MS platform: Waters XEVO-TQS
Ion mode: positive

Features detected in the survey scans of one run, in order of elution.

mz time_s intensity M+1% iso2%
178.678 13 1.1e7 - -
270.226 13 9.0e6 - -
833.586 14 9.6e6 - -
267.602 15 9.8e6 - -
178.614 15 9.1e6 - -
269.586 16 1.1e7 - -
140.137 16 9.8e6 - -
139.753 16 9.3e6 - -
686.499 16 8.4e6 - -
179.318 17 9.1e6 - -
834.034 20 1.1e7 - -
687.075 20 9.9e6 - -
800.495 20 9.7e6 - -
460.352 22 1.2e7 - -
402.419 22 1.1e7 - -
833.458 22 1.1e7 - -
402.355 23 1.2e7 - -
831.474 23 1.2e7 - -
834.098 23 1.2e7 - -
460.159 23 9.9e6 - -
751.210 24 9.5e6 - -
760.427 25 1.2e7 - -
686.947 25 1.1e7 - -
687.011 25 9.8e6 - -
760.939 25 9.5e6 - -
91.159 26 1.2e7 - -
90.967 26 1.2e7 - -
90.839 26 1.0e7 - -
325.857 26 9.6e6 - -
570.259 28 1.1e7 - -
686.627 28 1.1e7 - -
331.555 29 1.2e7 - -
91.095 29 1.2e7 - -
833.330 29 1.1e7 - -
460.223 29 1.1e7 - -
757.355 29 1.1e7 - -
760.747 29 9.9e6 - -
139.817 29 9.9e6 - -
609.433 30 1.2e7 - -
612.121 30 1.2e7 - -
459.903 30 1.1e7 - -
833.778 31 1.2e7 - -
402.035 31 1.2e7 - -
326.626 31 1.1e7 - -
90.903 31 1.1e7 - -
570.131 31 1.1e7 - -
683.362 31 1.0e7 - -
460.095 31 9.9e6 - -
612.185 32 1.1e7 - -
487.877 32 1.1e7 - -
760.491 32 1.0e7 - -
798.895 43 1.2e7 - -
401.907 44 1.2e7 - -
487.941 46 1.2e7 - -
760.747 47 1.1e7 - -
686.691 50 1.2e7 - -
306.268 51 1.1e7 - -
686.947 52 1.2e7 - -
90.711 55 1.2e7 - -
335.076 58 1.1e7 - -
761.003 58 1.1e7 - -
402.611 59 1.2e7 - -
306.140 59 1.0e7 - -
335.204 60 1.2e7 - -
611.481 61 1.2e7 - -
834.226 62 1.2e7 - -
761.067 62 1.1e7 - -
335.140 62 1.1e7 - -
335.268 64 1.2e7 - -
536.269 65 1.2e7 - -
306.268 66 1.2e7 - -
570.003 66 1.0e7 - -
335.012 67 1.1e7 - -
834.290 68 1.2e7 - -
831.410 68 1.1e7 - -
760.555 69 1.2e7 - -
570.643 69 1.2e7 - -
335.332 69 1.1e7 - -
535.565 69 1.1e7 - -
387.760 71 1.1e7 - -
516.746 72 9.6e6 - -
798.959 73 1.1e7 - -
460.480 74 1.1e7 - -
306.204 75 1.0e7 - -
145.131 75 1.0e7 - -
144.875 76 9.8e6 - -
306.332 77 8.8e6 - -
335.140 80 1.1e7 - -
306.268 80 1.1e7 - -
687.011 80 1.0e7 - -
460.480 83 1.2e7 - -
687.139 83 1.1e7 - -
460.608 83 8.9e6 - -
798.639 84 9.2e6 - -
144.939 85 9.6e6 - -
612.313 86 9.8e6 - -
335.268 87 1.0e7 - -
306.332 89 9.0e6 - -
760.491 90 1.2e7 - -
402.611 91 1.0e7 - -
834.290 92 1.1e7 - -
334.884 93 1.2e7 - -
145.003 93 1.0e7 - -
306.076 93 9.8e6 - -
757.355 94 1.1e7 - -
761.067 94 1.0e7 - -
346.278 94 9.6e6 - -
760.939 95 1.2e7 - -
760.875 95 1.1e7 - -
542.286 96 1.0e7 - -
387.760 97 1.2e7 - -
686.819 97 1.1e7 - -
305.820 99 1.1e7 - -
799.023 101 9.3e6 - -
306.204 103 9.9e6 - -
181.367 103 9.2e6 - -
268.562 104 1.2e7 - -
335.204 104 1.2e7 - -
335.076 104 1.1e7 - -
335.012 104 1.1e7 - -
687.139 104 9.1e6 - -
570.131 105 1.2e7 - -
91.287 107 1.2e7 - -
760.939 111 1.1e7 - -
487.941 112 9.6e6 - -
760.747 114 1.1e7 - -
460.543 115 1.1e7 - -
760.619 116 1.1e7 - -
306.332 117 9.9e6 - -
268.562 120 1.2e7 - -
346.278 121 1.0e7 - -
335.268 122 1.1e7 - -
335.076 122 9.5e6 - -
834.226 123 1.1e7 - -
570.707 123 9.2e6 - -
687.139 124 1.2e7 - -
761.003 124 1.1e7 - -
760.811 125 1.1e7 - -
335.140 127 1.0e7 - -
335.396 127 1.0e7 - -
334.948 127 1.0e7 - -
460.095 131 1.2e7 - -
306.076 131 9.3e6 - -
487.941 131 9.3e6 - -
346.278 131 9.2e6 - -
346.150 132 9.7e6 - -
760.619 132 9.5e6 - -
326.690 133 9.1e6 - -
305.820 134 9.7e6 - -
799.087 134 9.4e6 - -
460.159 138 1.1e7 - -
335.332 139 1.0e7 - -
460.352 140 1.1e7 - -
760.683 140 1.1e7 - -
834.226 140 1.1e7 - -
388.720 140 9.8e6 - -
761.067 140 9.2e6 - -
760.491 141 1.2e7 - -
687.139 144 1.1e7 - -
757.355 144 1.0e7 - -
335.012 144 1.0e7 - -
686.691 145 1.2e7 - -
536.397 145 9.9e6 - -
799.215 145 9.7e6 - -
535.501 146 1.1e7 - -
612.441 146 1.0e7 - -
687.203 148 1.2e7 - -
760.939 148 1.0e7 - -
487.941 149 1.2e7 - -
90.775 149 1.1e7 - -
536.909 149 9.5e6 - -
687.011 150 1.2e7 - -
833.778 150 1.1e7 - -
346.214 150 1.0e7 - -
536.653 150 9.7e6 - -
536.333 151 1.1e7 - -
612.377 151 1.1e7 - -
516.682 151 1.0e7 - -
536.845 151 9.5e6 - -
751.018 151 9.4e6 - -
760.747 151 9.0e6 - -
799.151 152 9.2e6 - -
306.268 153 1.1e7 - -
305.820 153 1.0e7 - -
346.342 155 9.6e6 - -
799.215 156 1.0e7 - -
760.811 157 1.0e7 - -
750.698 157 1.0e7 - -
537.101 157 9.6e6 - -
687.075 159 1.2e7 - -
750.826 159 1.0e7 - -
537.037 159 8.8e6 - -
799.983 160 8.9e6 - -
798.575 160 8.4e6 - -
750.954 161 9.5e6 - -
751.146 162 1.0e7 - -
346.086 162 9.9e6 - -
91.159 163 1.2e7 - -
346.150 164 9.1e6 - -
306.076 165 9.0e6 - -
